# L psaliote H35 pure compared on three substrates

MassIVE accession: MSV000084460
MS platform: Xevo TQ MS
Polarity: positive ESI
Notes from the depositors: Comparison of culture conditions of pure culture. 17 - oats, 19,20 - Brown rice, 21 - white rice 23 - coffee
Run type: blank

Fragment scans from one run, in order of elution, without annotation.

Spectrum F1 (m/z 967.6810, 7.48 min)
965.7474:41 949.4236:40 910.7532:28 908.6874:27 723.5375:35 687.5179:100 686.3931:32 685.3627:45 620.5384:72 619.5568:30 619.5266:88 477.3987:52 465.3755:49 429.0939:57 415.0269:27 351.2481:37 279.2297:30 266.9950:33

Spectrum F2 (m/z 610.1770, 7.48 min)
610.1846:5 416.0368:4 415.0367:9 401.9838:4 400.9847:11 358.0691:4 357.0690:21 356.0711:34 355.0710:100 326.9678:3 282.0524:6 281.0515:26 267.9979:6 266.9996:23 223.0822:3 222.0855:4 221.0850:28 73.0472:5

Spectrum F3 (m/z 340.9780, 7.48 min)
339.3337:5 326.9371:4 310.3481:5 303.0809:3 302.0834:10 301.0768:100 286.0480:3 283.1536:3 281.0494:3 258.9157:5 249.2586:3 238.8781:4 215.8721:5 200.8691:3 168.0685:5 141.0952:9 100.0850:4 83.0863:3

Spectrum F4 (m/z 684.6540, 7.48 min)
684.6511:100 668.6541:3 667.6349:6 666.6453:10 665.6142:6 625.6403:2 624.6411:2 624.6139:2 427.4051:2 426.3882:12 398.3819:2 384.3852:2 366.3703:3 356.0784:2 355.0686:7 282.2737:3 281.0514:2 267.0019:2

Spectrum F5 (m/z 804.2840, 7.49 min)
733.7736:100 505.3868:41 480.0004:43 430.2712:48 429.0527:45 415.0436:85 411.2981:50 400.9872:71 358.0505:49 357.0701:51 355.0686:82 351.2526:42 341.0231:96 295.1013:47 282.0562:57 241.1941:47 235.0990:48 161.1256:43

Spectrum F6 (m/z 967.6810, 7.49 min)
910.6724:22 687.5188:70 686.3949:22 685.3741:54 673.5365:49 639.4723:29 635.5162:100 621.5261:49 620.5335:38 620.4832:23 619.5275:52 617.5145:22 480.2283:20 355.2879:24 355.0643:20 351.2457:27 351.2083:21 335.2217:29

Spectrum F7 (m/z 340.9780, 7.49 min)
339.2852:6 324.2874:4 309.2255:5 303.0899:2 302.0818:12 301.0791:100 298.9207:4 297.0649:11 296.0664:4 284.0541:3 284.0025:3 283.0528:12 282.0334:2 261.8724:3 245.1481:5 225.0700:3 217.8813:5 215.8567:5

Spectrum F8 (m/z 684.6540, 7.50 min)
684.6466:100 668.6542:2 667.6375:5 666.6315:16 665.6249:4 647.6287:2 646.6228:3 630.6339:2 624.6273:7 624.5986:2 606.6335:2 427.3987:5 426.3959:13 400.9883:3 355.0637:6 324.3597:2 282.2789:2 281.0569:3

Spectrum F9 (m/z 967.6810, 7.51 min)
919.5968:40 771.5862:28 689.5417:44 689.4817:32 687.5205:100 686.3831:48 685.5125:40 685.4856:28 685.3766:100 669.4641:47 649.5480:27 620.5414:39 619.5240:60 608.9975:59 521.3587:31 356.0649:39 355.2895:28 351.2521:70

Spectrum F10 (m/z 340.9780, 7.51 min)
303.0667:5 302.1813:5 302.0753:17 301.0784:100 301.0610:49 300.9234:4 299.2877:16 298.9061:5 284.0522:4 283.0352:4 259.9382:13 258.8683:5 231.0263:4 217.8774:7 215.8701:11 205.1267:11 203.0203:5 168.8610:5

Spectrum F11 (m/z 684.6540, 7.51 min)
684.6520:100 669.5639:3 667.6674:3 667.6359:5 666.6362:14 665.6382:3 625.6400:4 624.6240:2 588.6146:2 427.3893:3 426.3940:8 369.3902:2 355.0651:3 324.3707:3 282.2791:2 281.2734:2 268.0068:2 262.2525:2

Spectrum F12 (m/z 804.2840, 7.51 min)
802.6332:49 623.4916:100 602.5195:40 523.3156:43 417.0355:64 402.9933:61 375.3051:43 357.1771:60 357.0568:41 355.0748:99 342.0182:52 236.1004:41 223.0877:39 211.1395:95 188.0683:45 133.1009:68 105.0714:69 74.0520:55

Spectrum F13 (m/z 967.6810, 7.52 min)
965.7635:39 965.6842:44 835.6103:25 688.5445:38 687.4934:36 686.5131:100 673.5342:29 635.5359:35 620.5356:44 619.5239:95 617.5147:26 508.4093:27 489.0531:28 355.0797:29 354.2609:29 353.2717:41 351.2761:63 246.2394:28

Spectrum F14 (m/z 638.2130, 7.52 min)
622.6256:54 597.5320:43 581.5137:26 534.9815:41 534.9558:52 514.2255:43 460.9477:82 415.0313:32 360.1854:42 355.0691:86 341.2099:31 341.0172:30 340.3485:34 336.1998:34 283.9118:27 222.0800:29 221.0849:100 86.1010:28

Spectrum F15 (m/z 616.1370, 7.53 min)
616.1417:100 360.0650:8 359.0667:12 358.0668:14 357.0673:12 285.0482:3 284.0469:3 283.0496:5 282.0468:2 270.9981:2 269.9961:5 268.9957:4 267.9951:2 225.0809:2 224.0838:3 223.0827:7 222.0796:2 73.0482:2

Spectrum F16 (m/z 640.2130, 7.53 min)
638.5363:29 622.6158:100 571.1820:63 550.0306:30 534.9714:26 419.2651:32 371.9040:41 357.0755:32 355.0703:27 340.3569:38 339.2826:49 304.3778:32 277.2702:35 264.2666:26 261.2259:33 170.9648:29 148.0647:29 131.0683:29

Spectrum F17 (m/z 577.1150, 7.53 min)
416.0388:9 415.0349:17 402.9726:6 401.9848:12 400.9833:46 357.0677:19 356.0728:27 355.0698:100 326.9663:16 282.0533:24 281.0502:64 266.9998:47 223.0819:10 222.0863:14 221.0848:81 149.0479:7 147.0631:12 73.0469:11

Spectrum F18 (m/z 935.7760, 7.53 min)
934.2059:79 734.1423:24 655.4860:66 654.4788:28 653.4844:50 640.4982:86 639.4947:100 599.4872:34 598.4654:44 577.5358:23 577.5064:32 503.3528:80 377.2611:36 339.2845:48 337.2398:80 335.2241:25 313.2742:26 109.1056:24

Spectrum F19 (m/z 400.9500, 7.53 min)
399.3097:100 356.0631:22 355.0655:56 355.0377:13 345.0206:23 345.0073:9 343.0176:89 327.9576:13 326.9669:11 297.0490:36 296.0169:21 295.0989:15 272.8009:8 271.0012:8 267.0011:9 245.0290:9 241.1890:11 182.0810:10

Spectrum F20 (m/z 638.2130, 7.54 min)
638.2184:45 623.5982:24 622.6049:50 605.4079:41 534.9734:100 487.3167:25 461.9551:31 460.9404:25 439.3762:22 415.0301:29 328.3363:27 283.2736:39 282.2808:21 281.0513:59 279.1825:68 222.0840:39 199.1610:26 109.0999:39

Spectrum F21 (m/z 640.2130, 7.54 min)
625.0544:33 623.6235:33 622.6093:100 600.2331:35 553.3289:51 547.5154:37 535.9617:34 534.9777:53 516.8193:36 329.9606:29 303.2253:37 300.2810:27 289.2091:28 273.1321:30 266.9906:26 259.1574:22 219.7717:25 149.0416:37

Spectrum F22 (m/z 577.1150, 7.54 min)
416.0341:8 415.0368:22 401.9886:8 400.9847:39 357.0711:28 356.0732:37 355.0718:100 341.0143:9 326.9641:13 283.0549:10 282.0517:15 281.0517:68 266.9989:34 223.0846:12 222.0847:13 221.0852:80 147.0663:16 73.0464:10

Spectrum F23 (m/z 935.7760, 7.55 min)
934.1964:48 933.7158:30 766.8600:28 729.3966:23 682.1313:21 656.4787:55 655.5084:27 655.4807:80 653.4739:66 640.5161:24 639.4927:58 579.4282:20 577.5200:45 535.3432:34 400.9901:25 353.2155:38 337.2350:100 336.2269:32

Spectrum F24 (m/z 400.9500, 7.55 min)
399.3151:93 399.2986:35 363.1736:41 356.0804:85 356.0493:77 355.0920:100 355.0715:52 355.0505:26 342.0122:76 341.0365:26 341.0141:65 328.9671:33 327.9675:28 267.0101:56 266.9952:44 182.0434:46 177.0414:28 73.0452:51

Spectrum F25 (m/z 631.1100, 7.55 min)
631.1148:100 629.4849:2 616.4966:2 593.4758:2 523.3391:2 519.1104:2 491.3688:2 416.2617:2 370.3750:2 337.2868:1 334.9200:3 293.2108:1 262.2574:1 237.1405:2 183.1463:1 179.1848:1 147.0663:1 90.0637:2

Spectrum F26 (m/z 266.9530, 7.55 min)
250.1458:29 243.0055:40 230.1284:20 227.0245:20 226.0645:27 225.0095:65 213.1664:22 213.1079:25 210.0297:26 209.0436:47 209.0253:55 208.0316:17 207.0017:100 196.9773:37 183.1172:29 121.0622:45 83.0453:26 71.0865:56

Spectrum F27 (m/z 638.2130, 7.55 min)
622.6075:32 534.9687:30 497.2703:24 461.9568:58 460.9554:43 400.9900:47 355.0784:100 355.0579:23 347.2214:34 340.1659:36 339.2881:27 300.2870:22 266.9957:24 258.1498:38 252.2634:25 221.0900:43 166.1658:47 147.0776:23

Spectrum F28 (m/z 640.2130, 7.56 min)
624.6225:51 622.6154:74 620.5174:46 583.4363:34 540.5035:48 535.9689:100 534.9780:41 519.3829:41 460.9498:31 419.9738:35 419.2534:59 400.9799:53 373.2886:41 360.3244:32 355.0684:33 342.0134:31 285.1561:62 111.0775:30

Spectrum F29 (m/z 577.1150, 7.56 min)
489.0523:7 415.0362:16 401.9867:10 400.9837:28 357.0717:14 356.0706:26 355.0695:100 283.0488:8 282.0516:15 281.0513:49 268.0030:9 266.9992:20 223.0862:11 222.0852:16 221.0851:69 149.0444:14 147.0648:11 73.0470:8

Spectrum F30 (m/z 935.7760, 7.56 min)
934.1921:24 933.7128:41 661.3913:15 656.4984:30 655.4951:100 654.4912:26 653.4728:25 640.5089:27 640.4783:17 639.5244:25 639.4985:59 599.5138:17 579.4405:17 360.0231:22 338.2817:17 337.2347:56 320.2260:15 117.0560:17

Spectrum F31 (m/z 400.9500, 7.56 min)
399.3076:97 382.9814:13 377.2480:13 356.0479:10 355.0664:100 353.7397:20 344.0232:15 344.0095:21 343.0521:22 343.0204:21 341.0190:18 326.9787:13 279.2220:11 177.1686:17 176.1071:20 175.1491:14 73.0449:11 73.0292:13

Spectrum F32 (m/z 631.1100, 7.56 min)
631.1155:100 629.4799:1 615.5952:1 614.3832:1 612.4912:1 611.4102:1 593.3579:3 546.5251:2 514.9356:2 408.4118:1 387.3161:1 359.2060:4 335.1468:1 279.2375:2 256.1319:1 249.0521:1 173.1012:3 81.0702:1

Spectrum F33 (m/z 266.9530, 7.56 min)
252.1907:17 244.9934:12 225.0041:24 213.9637:22 212.9708:28 209.1778:12 209.0383:22 209.0202:100 208.0310:12 207.9955:40 207.0417:13 206.9951:32 192.9588:13 183.1146:11 183.0850:16 181.9746:12 178.0468:16 148.0822:18

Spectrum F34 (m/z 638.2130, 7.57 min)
638.2130:30 623.6333:29 623.5980:25 622.6102:100 619.5159:16 535.9738:22 535.9474:20 477.0039:51 461.9409:17 416.0321:19 337.2731:29 300.2208:20 282.2787:36 221.0873:16 177.1167:16 149.1287:15 131.0547:15 117.0893:26

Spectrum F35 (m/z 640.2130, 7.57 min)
623.6126:38 622.6116:100 615.5833:25 604.6049:32 599.5162:26 582.5319:25 581.3339:25 529.3578:24 419.0565:23 357.0654:22 318.3007:21 309.1885:21 282.2639:19 281.1800:20 277.2776:32 256.1431:26 189.0981:23 147.0767:27

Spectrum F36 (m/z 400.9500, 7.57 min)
399.3113:24 388.2142:11 362.7459:25 357.0581:42 355.0760:69 355.0549:100 345.9987:11 344.0150:15 343.0121:64 341.0229:37 329.9648:14 270.9891:16 266.9961:34 266.9840:12 215.0415:18 208.0349:14 177.0417:27 95.0478:23

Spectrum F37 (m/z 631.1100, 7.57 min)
631.1180:100 615.5006:2 590.0562:3 575.5104:2 374.3021:3 337.2723:4 336.1585:2 335.1444:3 327.2974:4 293.2025:2 266.2846:2 262.2508:6 243.2046:2 193.1971:2 129.0717:2 105.0726:2 97.1002:2 69.0635:2

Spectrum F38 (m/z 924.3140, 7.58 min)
431.0931:5 430.0897:10 429.0886:28 371.1010:9 357.0681:15 356.0708:30 355.0705:100 343.0166:8 342.0179:15 341.0172:47 282.0539:11 281.0507:35 268.0017:4 267.0010:21 223.0657:7 221.0878:5 207.0297:5 73.0481:4

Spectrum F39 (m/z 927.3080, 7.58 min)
432.0874:13 431.0916:20 430.0916:22 429.0887:25 372.0929:14 358.0699:17 357.0690:64 356.0705:59 355.0714:100 344.0194:9 343.0144:31 342.0156:37 341.0176:53 283.0509:28 282.0496:22 281.0516:41 268.9976:12 267.0006:26

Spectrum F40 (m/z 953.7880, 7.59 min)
951.7215:37 697.3640:29 680.5170:30 674.5099:28 673.5153:45 673.4872:33 673.4484:33 673.4240:25 600.4966:89 592.5023:27 590.3497:24 571.3334:32 395.3201:25 353.2284:69 342.0224:32 337.2665:100 189.1671:32 149.1318:28

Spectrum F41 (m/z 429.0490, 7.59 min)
416.0421:16 415.0349:64 411.3560:11 399.0045:9 388.9551:9 387.9371:18 386.9549:29 343.0710:9 343.0125:29 342.0140:49 341.0184:100 327.9670:19 326.9663:65 219.1437:11 205.1248:8 166.0901:8 165.0970:19 148.0658:9

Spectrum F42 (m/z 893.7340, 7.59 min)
891.6884:64 875.6721:37 618.5452:39 616.4599:39 615.5015:94 615.4674:71 615.4385:38 613.5020:36 613.4636:100 601.5269:42 599.4949:58 357.0713:37 355.0821:45 337.2430:41 279.2360:37 269.0053:45 261.2173:66 73.0474:42

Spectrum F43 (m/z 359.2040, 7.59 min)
359.2032:29 343.0191:26 342.0143:25 341.0219:100 333.1119:18 327.9745:15 326.9734:38 315.9271:16 302.9274:16 293.9520:15 278.0518:10 271.9943:22 271.0046:13 270.9869:12 269.9935:24 268.0016:32 260.1710:12 244.2004:15

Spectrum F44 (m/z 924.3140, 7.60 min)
431.0927:5 430.0907:10 429.0888:27 371.1041:9 357.0689:14 356.0714:33 355.0705:100 343.0152:6 342.0195:14 341.0187:48 283.0453:4 282.0522:7 281.0511:35 266.9999:19 223.0633:6 221.0837:5 207.0320:7 73.0478:6

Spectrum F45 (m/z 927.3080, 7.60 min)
431.0896:28 430.0901:20 429.0906:31 372.0984:11 358.0737:33 357.0698:77 356.0731:75 355.0721:100 343.0176:39 342.0194:40 341.0192:51 283.0511:25 282.0542:15 281.0534:50 268.9940:12 268.0030:12 267.0005:34 207.0334:15

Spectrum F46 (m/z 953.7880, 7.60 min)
951.7335:34 724.9877:35 673.5212:32 673.4946:33 673.4479:76 616.4646:24 599.5035:100 589.3417:34 577.3213:35 543.4837:26 337.2723:91 281.0467:28 263.2411:26 184.0722:27 183.0795:23 177.1553:27 165.0437:26 124.0856:25

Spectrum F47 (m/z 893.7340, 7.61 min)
864.8527:33 616.4897:45 615.5075:73 613.4990:30 613.4550:48 600.5205:29 599.5101:100 595.4697:26 474.9820:34 357.0718:41 355.0692:26 344.9989:28 341.0208:34 277.2122:25 275.2064:32 261.2219:33 147.1200:25 91.0577:44

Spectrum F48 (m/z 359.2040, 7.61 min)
344.2348:41 343.0170:71 342.0595:24 342.0197:48 341.9986:81 341.0127:56 335.2495:29 327.9608:94 326.9695:50 326.9489:32 324.9873:39 288.1798:49 270.0013:95 269.9885:99 269.0067:100 256.8856:23 171.1044:28

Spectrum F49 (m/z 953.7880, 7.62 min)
943.9003:27 892.6954:54 675.4343:58 674.5023:36 674.4303:37 673.5137:24 673.4321:79 671.4735:36 600.4988:93 599.5020:100 355.0751:41 353.2306:38 338.2897:28 338.2690:24 337.2652:75 296.0889:30 263.2441:31 93.0709:32

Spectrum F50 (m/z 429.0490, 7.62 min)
416.0528:7 415.0445:26 388.9623:8 386.9560:5 376.0814:5 360.0301:6 344.9798:5 344.0120:7 343.0097:35 342.0212:42 341.1504:6 341.0200:100 326.9586:12 325.9876:10 275.1999:6 209.0302:6 167.1067:5 147.0658:14

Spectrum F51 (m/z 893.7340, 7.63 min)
617.5116:59 615.5070:39 615.4611:43 614.4894:79 613.4849:95 613.4451:65 599.4904:100 596.4500:61 356.0746:47 351.2501:66 341.0172:40 340.9976:46 268.9930:57 263.2674:45 261.2238:47 223.0851:40 219.2242:36 169.1233:58

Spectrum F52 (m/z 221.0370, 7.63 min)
207.0358:100 197.1116:9 183.0434:10 179.0560:11 179.0076:10 174.9964:13 162.1182:7 141.9560:31 141.9319:18 141.0002:9 138.9784:9 137.9588:9 134.9886:9 120.0504:8 114.9478:9 103.0535:12 97.9683:17 96.9359:9

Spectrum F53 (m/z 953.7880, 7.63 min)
856.9344:21 675.4244:20 673.4414:95 671.3987:24 599.4999:100 549.3056:28 425.2121:17 411.2218:18 338.1562:19 337.2729:70 337.1523:24 335.1460:21 309.9319:20 289.2748:24 281.0498:22 263.2402:28 225.0404:31 119.0944:18

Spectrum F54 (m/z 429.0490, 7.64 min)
415.0538:4 415.0333:9 398.9915:4 386.9561:4 359.0414:4 343.0300:7 343.0111:19 342.0183:37 341.0170:100 340.9928:13 327.9674:5 326.9685:19 325.9974:5 324.9843:12 324.9688:4 144.0859:5 110.0331:6 73.0489:7

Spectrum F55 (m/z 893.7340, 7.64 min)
874.7007:70 779.5974:52 770.6322:41 697.5804:74 617.5147:46 613.4641:48 601.5252:58 600.4987:56 599.5087:84 598.5179:79 535.1763:47 353.2812:44 343.0182:71 342.0145:55 341.0160:46 337.2650:61 281.0613:100 261.2147:80

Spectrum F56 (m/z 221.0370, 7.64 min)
207.0378:100 207.0222:21 204.1000:49 192.9874:17 191.0043:17 183.9649:16 183.0432:32 182.1097:26 182.0893:15 178.9984:49 162.1158:30 155.9718:19 153.0645:19 140.9546:27 138.9647:15 137.9598:31 113.9492:25 97.9696:30

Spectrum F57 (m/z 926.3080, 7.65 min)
431.0856:15 430.0896:22 429.0882:31 372.1029:6 371.1023:10 357.0695:35 356.0715:55 355.0695:100 343.0136:13 342.0193:28 341.0172:47 283.0510:12 282.0505:13 281.0508:42 267.9977:9 267.0001:21 223.0638:11 207.0333:10

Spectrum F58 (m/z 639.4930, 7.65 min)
639.4973:100 624.6144:1 623.6353:1 623.6100:1 622.6437:1 622.6128:3 604.6035:1 582.5494:1 300.2919:1 282.2763:1 264.2682:1

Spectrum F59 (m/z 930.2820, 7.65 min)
928.7323:16 615.4943:20 599.5000:17 431.0853:17 372.0987:13 358.0668:49 357.0683:100 356.0704:51 355.0723:34 343.0175:36 342.0170:23 341.0184:27 283.0480:36 282.0530:21 281.0543:25 268.9941:17 225.0605:20 209.0301:19

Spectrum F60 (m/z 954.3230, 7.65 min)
952.7236:26 811.0712:23 675.4352:29 673.4334:35 617.3541:17 600.4959:27 599.4922:78 506.3919:19 456.3273:30 429.0879:31 415.2211:33 411.2038:17 355.0723:50 341.1900:28 338.2776:32 337.2790:100 283.0376:19 95.0830:35

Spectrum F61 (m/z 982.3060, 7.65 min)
430.0920:10 429.0815:25 415.0396:4 371.1132:5 371.0936:4 357.0755:8 357.0630:4 356.0701:21 355.0719:100 343.0199:4 342.0195:17 341.0170:32 283.2649:5 282.0616:6 281.0492:33 266.9984:17 207.0329:11 73.0501:6

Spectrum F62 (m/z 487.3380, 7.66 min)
475.0091:11 470.3385:4 431.4535:8 429.0706:5 418.9982:8 418.0342:6 402.9794:25 401.9938:18 401.9724:32 400.9896:100 400.9751:42 329.1404:6 326.9947:4 298.1066:4 278.9640:6 189.1275:8 162.0609:5 89.0626:9

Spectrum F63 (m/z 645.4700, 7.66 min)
643.5137:70 628.5901:38 626.5535:58 604.4597:32 599.5225:39 459.2724:29 400.9720:31 355.0746:42 347.9517:36 338.2883:31 264.2669:33 263.2368:53 262.2479:100 237.0920:33 191.1382:44 153.0197:47 109.1102:48 93.0728:37

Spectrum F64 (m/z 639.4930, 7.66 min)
639.4965:100 624.5471:1 623.6151:5 622.6092:10 604.5918:1 586.5933:1 582.5379:1 318.2978:2 309.1902:1 300.2919:1 284.2750:1 282.2783:2 277.1588:1 265.1672:1 264.2669:1 165.0808:1 147.0668:1

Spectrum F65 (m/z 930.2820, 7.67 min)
599.4984:38 432.0842:23 430.0903:36 359.0711:30 358.0690:65 357.0708:94 356.0725:100 355.0689:77 343.0197:66 342.0182:26 341.0190:39 283.0467:26 282.0531:42 281.0512:31 269.9932:23 266.9970:28 223.0634:36 207.0305:31

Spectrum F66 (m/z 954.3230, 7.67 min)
952.7448:71 952.6954:95 896.7438:25 870.5859:47 674.4520:24 673.4254:34 645.4455:30 599.5059:88 355.0720:100 353.2321:50 341.0255:32 339.3005:41 338.1664:23 337.2787:23 314.2306:25 267.0045:26 172.9897:30 107.0827:24

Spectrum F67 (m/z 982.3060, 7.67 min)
503.1113:4 445.1219:4 430.0964:9 429.0920:21 400.9703:3 371.1010:6 357.0668:10 356.0697:29 355.0715:100 343.0154:5 342.0178:8 341.0186:38 282.0483:3 281.0523:32 266.9987:19 223.0634:5 207.0336:4 73.0463:4

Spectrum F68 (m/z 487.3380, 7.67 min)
475.0211:3 418.9911:6 402.9837:34 402.9552:14 401.9844:39 400.9835:100 373.3145:5 324.9775:5 265.1050:3 221.0507:4 191.0451:5 150.0395:11

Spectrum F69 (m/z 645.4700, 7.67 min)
643.5191:48 626.5848:39 541.4847:35 505.3463:38 391.2998:33 384.3960:30 384.3756:42 346.2017:48 337.2629:50 335.2566:37 334.2390:64 297.1336:61 283.2695:35 263.2436:100 262.2537:37 205.1527:45 183.1723:43 107.0883:39

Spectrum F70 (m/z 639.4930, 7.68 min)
639.4976:100 624.6409:1 624.6109:1 623.6401:2 623.6104:4 622.6269:4 622.6017:5 604.6107:1 582.5463:1 318.2994:1 310.1923:1 309.1822:1 300.2888:2 282.2807:1 277.1608:1 264.2696:2 249.1279:1 195.1084:1

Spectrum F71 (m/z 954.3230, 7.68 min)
952.7237:100 893.7130:39 678.5893:35 675.4388:76 673.5024:30 673.4450:61 615.5059:35 599.5094:61 477.9896:31 409.1933:39 355.0902:38 355.0674:49 353.2424:30 341.0109:96 339.1510:31 337.2805:47 297.1787:31 235.0967:39

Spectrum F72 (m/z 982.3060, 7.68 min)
445.1118:6 430.0939:6 429.0843:21 415.0398:6 371.0945:7 357.0716:15 356.0800:16 356.0622:13 355.0695:100 341.0157:45 311.2927:6 299.0609:6 282.0508:13 281.0522:24 266.9979:19 223.0587:8 221.0881:6 207.0322:8

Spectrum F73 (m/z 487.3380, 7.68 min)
475.0118:7 474.9814:5 447.4086:8 418.9799:6 402.9802:13 402.1156:8 401.9867:24 400.9851:100 372.3398:6 363.1720:6 360.2897:13 341.0097:8 288.2004:4 240.1555:8 221.1330:10 151.0804:4 147.0655:13 59.0524:5

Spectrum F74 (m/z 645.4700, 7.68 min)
630.5304:45 627.5717:50 605.4396:60 592.4014:48 588.5158:47 559.4127:100 508.3875:81 395.3581:39 351.2506:46 341.2904:39 334.1570:51 318.2535:58 283.2824:35 243.2345:42 222.0760:42 151.1505:54 99.0792:44 71.0444:37
